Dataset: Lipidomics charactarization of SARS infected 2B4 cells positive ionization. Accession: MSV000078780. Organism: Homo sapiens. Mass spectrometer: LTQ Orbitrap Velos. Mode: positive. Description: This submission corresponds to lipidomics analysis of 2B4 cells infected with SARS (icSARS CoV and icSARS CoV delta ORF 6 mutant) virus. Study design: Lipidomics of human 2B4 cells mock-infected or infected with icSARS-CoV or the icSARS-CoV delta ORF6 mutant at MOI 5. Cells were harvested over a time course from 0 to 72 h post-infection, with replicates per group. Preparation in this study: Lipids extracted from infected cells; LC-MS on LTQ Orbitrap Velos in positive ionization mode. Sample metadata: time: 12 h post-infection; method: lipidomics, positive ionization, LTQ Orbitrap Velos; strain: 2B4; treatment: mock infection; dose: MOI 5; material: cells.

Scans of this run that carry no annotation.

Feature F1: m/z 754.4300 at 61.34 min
184.055	7
339.952	9
361.342	9
362.353	21
363.262	24
364.281	11
365.318	6
366.275	3
379.376	15
380.359	40
390.275	5
391.268	5
392.277	97
393.285	37
394.286	22
481.447	4
495.473	5
509.544	6
523.423	3
537.695	2
549.548	2
571.498	17
599.650	2
613.571	70
694.591	3
695.490	100
696.392	3
697.659	2
698.601	9
711.509	5
736.531	31
737.422	22

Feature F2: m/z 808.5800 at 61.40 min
184.015	88
185.022	3
389.390	3
392.314	3
420.306	5
448.392	10
509.479	4
521.451	3
522.545	2
523.474	3
535.449	8
537.482	15
549.501	6
551.500	5
563.551	3
577.672	4
623.583	4
625.592	17
626.464	3
628.703	9
646.637	3
654.586	2
667.616	10
684.727	2
748.638	3
749.523	100
750.525	12
765.568	8
790.534	11
791.632	7

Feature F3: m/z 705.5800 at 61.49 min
184.000	100
184.951	6
579.388	15
687.600	11

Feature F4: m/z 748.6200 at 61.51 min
183.989	93
184.947	8
186.088	3
266.246	3
359.232	2
364.221	100
385.230	32
390.248	6
563.540	7
606.562	3
607.552	24
625.599	3
650.640	3
705.525	7
730.533	17

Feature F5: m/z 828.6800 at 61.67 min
184.003	100
184.945	4
509.534	3
552.561	7
553.594	10
554.522	3
555.533	5
575.451	3
576.461	6
588.525	3
627.550	4
628.602	5
629.569	55
643.588	10
645.586	3
666.739	7
687.660	81
741.529	3
742.527	3
768.873	4
769.615	22
770.557	10
772.573	5
785.674	3
793.639	2
810.768	14
811.701	10

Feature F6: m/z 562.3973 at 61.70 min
228.186	5
239.212	6
256.317	7
280.295	20
281.208	5
282.333	9
284.306	5
292.224	5
295.703	7
299.000	5
303.286	5
307.095	6
325.682	6
326.320	5
340.367	6
347.199	5
380.329	7
407.393	5
421.465	16
426.199	10
436.463	6
473.438	6
475.351	7
478.504	6
502.498	8
506.397	19
517.305	6
518.715	9
526.589	7
527.520	16
533.307	7
534.906	10
543.906	19
544.635	100
545.492	36
553.256	7

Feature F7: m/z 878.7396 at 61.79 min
579.454	70
580.054	3
603.545	100
819.643	6
861.591	17

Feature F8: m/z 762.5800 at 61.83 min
184.006	100
185.006	23
186.006	9
378.254	3
577.507	41
621.614	25
744.607	3

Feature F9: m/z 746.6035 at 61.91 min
184.023	100
605.572	74
703.484	11
746.595	4

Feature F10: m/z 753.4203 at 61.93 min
339.994	12
361.279	44
362.230	22
364.234	16
365.237	12
379.358	68
389.319	5
390.305	9
392.281	100
393.281	91
481.370	2
482.536	3
510.492	2
612.552	14
629.595	2
655.657	3
694.513	4
697.609	15
709.547	2
710.538	5
734.861	3
735.599	37
736.396	29

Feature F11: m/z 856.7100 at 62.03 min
184.019	100
184.852	2
281.135	8
573.527	2
575.469	11
579.584	5
580.574	4
581.588	4
582.515	2
592.589	4
599.512	10
601.500	19
715.781	21
769.527	8
770.623	3
796.650	5
797.558	8
798.668	2
838.755	4
839.655	4

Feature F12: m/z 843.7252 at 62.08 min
184.002	100
459.203	6
505.235	10
506.168	2
658.642	3
680.708	2
681.707	14
719.715	3
785.578	3
825.738	37
826.711	3

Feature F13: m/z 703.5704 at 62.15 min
183.992	100
339.284	3
340.281	4
364.224	13
365.282	10
605.550	2
685.567	19

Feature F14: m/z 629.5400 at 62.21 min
161.063	2
163.132	3
173.075	2
175.163	2
189.087	2
203.103	2
264.235	2
267.308	5
269.183	2
270.197	3
271.204	10
289.208	6
327.214	3
341.273	100
342.266	42
343.270	25
345.248	22
346.258	2
555.533	5
573.519	2
611.458	5
612.518	4

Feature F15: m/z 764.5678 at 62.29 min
183.983	32
185.072	8
186.091	8
378.326	20
387.362	7
404.293	4
465.447	6
479.425	3
491.417	3
493.388	22
507.565	6
519.493	3
521.500	10
547.553	5
549.489	2
575.502	4
577.664	5
578.677	6
579.519	26
605.600	12
623.516	100
627.641	7
640.592	3
641.631	3
705.304	9
721.643	5
729.647	2
746.759	12
747.644	7

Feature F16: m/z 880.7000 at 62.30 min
184.019	100
184.866	4
283.010	5
287.010	11
551.520	2
577.533	3
578.495	15
579.519	30
580.522	16
581.519	17
582.586	3
583.567	4
594.541	3
599.617	4
603.592	12
604.551	43
605.555	59
606.724	5
607.619	12
621.515	25
739.769	31
793.489	13
794.488	4
795.599	3
821.668	29
822.724	2
837.823	2
862.890	11
863.829	16

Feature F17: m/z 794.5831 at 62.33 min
183.993	85
264.314	2
457.268	3
459.294	2
495.486	4
509.430	2
521.447	7
523.472	19
535.491	5
537.507	4
549.473	8
551.526	3
609.640	3
614.670	5
647.678	3
648.724	5
651.598	3
653.543	100
669.703	3
670.736	8
735.508	31
736.621	2
738.623	5
776.474	6
777.596	6
794.583	17

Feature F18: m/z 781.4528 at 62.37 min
183.995	13
340.018	12
362.284	2
389.367	44
390.266	8
392.268	15
393.280	12
407.391	100
420.357	9
421.385	9
509.535	2
510.459	6
521.573	3
536.505	2
597.586	4
598.561	8
627.581	8
639.746	3
640.574	15
656.655	19
657.668	12
721.569	21
722.502	37
723.560	5
737.643	3
746.595	5
762.628	4
763.667	18
764.460	32

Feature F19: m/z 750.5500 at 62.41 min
184.069	5
185.039	2
266.271	2
359.268	7
361.310	16
364.248	100
365.219	7
366.281	4
386.286	3
387.265	47
390.254	77
392.280	26
609.541	15
626.553	3
707.541	4
732.565	36

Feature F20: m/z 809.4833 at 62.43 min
184.034	14
339.988	11
417.437	42
435.453	100
537.500	2
625.558	2
749.553	16
750.565	10
792.406	21

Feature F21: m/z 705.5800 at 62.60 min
184.014	100
184.941	6
579.362	14
687.595	14

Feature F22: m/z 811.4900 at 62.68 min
184.004	16
339.950	13
340.954	6
341.946	10
417.426	41
418.445	29
419.429	37
435.433	100
436.439	72
437.438	92
537.559	2
627.578	2
630.650	7
631.661	3
648.686	3
751.520	12
752.560	6
792.570	3
793.601	13
794.441	40

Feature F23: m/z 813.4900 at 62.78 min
183.988	51
184.955	3
207.912	8
341.179	2
342.012	3
418.462	5
419.426	8
420.388	3
435.488	5
436.441	11
437.519	21
438.453	4
439.506	3
474.468	2
475.406	3
605.549	4
606.588	5
627.535	12
628.546	100
632.701	3
649.638	2
650.714	3
659.596	2
714.647	4
715.616	3
725.627	6
726.569	7
753.528	10
754.516	5
795.678	14
796.538	10

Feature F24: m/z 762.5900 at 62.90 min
184.012	100
185.008	24
186.032	9
378.284	3
577.546	43
621.621	9
744.594	2

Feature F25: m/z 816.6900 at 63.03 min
184.027	100
184.974	16
393.297	2
477.413	3
497.579	2
519.485	4
545.501	6
547.449	2
573.577	4
605.679	5
629.584	2
630.811	2
631.604	52
675.693	52
685.528	2
757.562	12
758.659	3
798.016	3
798.771	24
799.690	10
800.728	3

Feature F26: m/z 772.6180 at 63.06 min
184.005	100
184.909	3
195.005	4
433.189	3
434.198	4
459.328	3
460.293	3
508.275	2
578.574	5
600.645	5
631.653	28
649.608	5
674.588	2
713.568	5
729.474	33
730.486	7
754.536	6
755.467	3

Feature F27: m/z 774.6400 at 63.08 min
184.022	100
184.885	5
385.274	7
390.253	21
589.567	4
606.677	2
633.604	16
651.522	2
731.541	22
732.633	5
756.644	5

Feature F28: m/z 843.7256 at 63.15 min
184.020	100
459.247	8
505.215	16
506.225	3
658.595	4
785.652	2
825.718	37
826.683	5

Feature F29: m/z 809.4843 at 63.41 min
183.984	25
339.935	13
417.405	44
435.390	100
436.044	3
537.598	5
538.589	2
625.599	3
626.625	3
628.660	2
684.681	3
749.501	25
750.525	14
791.007	2
792.337	24

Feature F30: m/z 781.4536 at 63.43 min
183.997	13
339.907	15
389.380	48
390.271	8
392.290	14
393.249	14
407.376	100
420.289	9
421.330	8
495.513	3
496.512	4
507.435	6
508.513	6
509.533	14
510.447	21
521.475	6
522.446	9
523.473	6
524.582	7
535.438	4
536.489	8
537.576	5
538.556	5
549.523	2
550.494	3
597.567	4
598.518	5
627.578	9
640.576	21
656.632	9
657.649	7
721.491	26
722.490	27
737.598	3
763.785	23
764.580	28

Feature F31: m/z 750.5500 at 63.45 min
184.019	6
266.225	2
359.252	7
361.268	18
364.234	100
365.236	7
366.251	3
386.258	3
387.296	47
390.273	73
392.272	24
609.526	13
626.486	3
707.516	5
732.549	30
733.506	2

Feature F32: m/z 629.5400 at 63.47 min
159.088	2
163.090	3
175.070	2
187.072	2
189.183	3
201.124	2
203.144	3
267.251	6
270.291	2
271.226	10
289.220	7
327.342	4
341.299	100
342.284	39
343.313	24
345.267	24
346.292	2
555.627	4
573.615	2
611.709	5
612.577	3

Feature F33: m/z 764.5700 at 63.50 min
184.013	38
184.956	12
185.975	9
361.284	3
378.226	26
379.269	3
387.350	11
404.337	4
465.433	10
467.461	8
491.389	13
493.475	29
495.529	13
507.515	4
519.516	15
521.535	31
522.790	4
523.511	10
524.354	2
535.510	2
547.540	7
549.491	16
575.585	4
577.537	24
578.569	7
579.519	29
580.231	3
605.554	16
623.511	100
627.560	10
640.693	2
705.494	13
721.569	5
729.501	3
746.651	20
747.711	8

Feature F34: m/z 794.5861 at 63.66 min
184.002	78
184.955	3
459.280	2
495.491	7
507.516	3
509.515	5
521.453	13
522.384	3
523.470	32
535.512	11
537.549	7
549.487	10
551.578	8
563.617	3
609.657	3
614.689	3
648.709	3
652.667	3
653.590	100
670.728	3
735.556	26
736.479	3
738.716	4
776.534	5
777.606	6

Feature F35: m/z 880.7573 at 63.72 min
553.455	7
579.488	48
581.516	13
605.574	100
607.377	4
863.639	21

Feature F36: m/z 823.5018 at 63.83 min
184.012	42
185.103	3
292.308	3
339.888	15
431.428	55
432.110	3
449.428	100
459.342	5
485.339	6
523.544	15
524.474	9
536.617	3
537.482	4
538.532	4
549.433	16
550.507	24
551.596	23
552.478	25
563.672	5
564.572	5
566.655	4
577.608	9
578.646	7
638.570	9
640.533	3
642.742	5
651.528	2
682.604	14
763.685	17
764.610	12
765.563	5
767.495	4
804.874	6
805.679	19
806.487	24
815.109	4

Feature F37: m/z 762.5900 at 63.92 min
184.011	100
185.015	23
186.013	10
378.250	4
577.547	45
621.674	4

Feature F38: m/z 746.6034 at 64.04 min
183.999	100
605.533	75
703.454	13

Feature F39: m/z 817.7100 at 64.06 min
184.032	100
185.051	5
236.084	3
495.513	5
496.490	7
522.569	3
546.530	3
547.545	3
548.578	6
549.483	6
550.514	8
572.517	3
576.590	2
632.620	23
676.711	7
703.566	4
758.510	9
759.627	7
782.708	3
799.693	16
800.726	19
801.753	2

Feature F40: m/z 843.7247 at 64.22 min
184.000	61
285.237	2
287.224	3
288.186	3
313.238	4
314.226	3
392.324	2
459.233	8
495.449	16
496.451	23
505.219	16
506.219	4
521.482	29
522.477	47
543.504	2
544.576	5
569.594	6
570.569	10
571.542	3
572.534	7
574.542	3
575.538	5
576.536	10
597.495	10
598.489	27
625.602	4
626.568	12
658.701	3
784.610	3
785.480	2
808.759	6
825.674	32
826.713	100
827.527	3
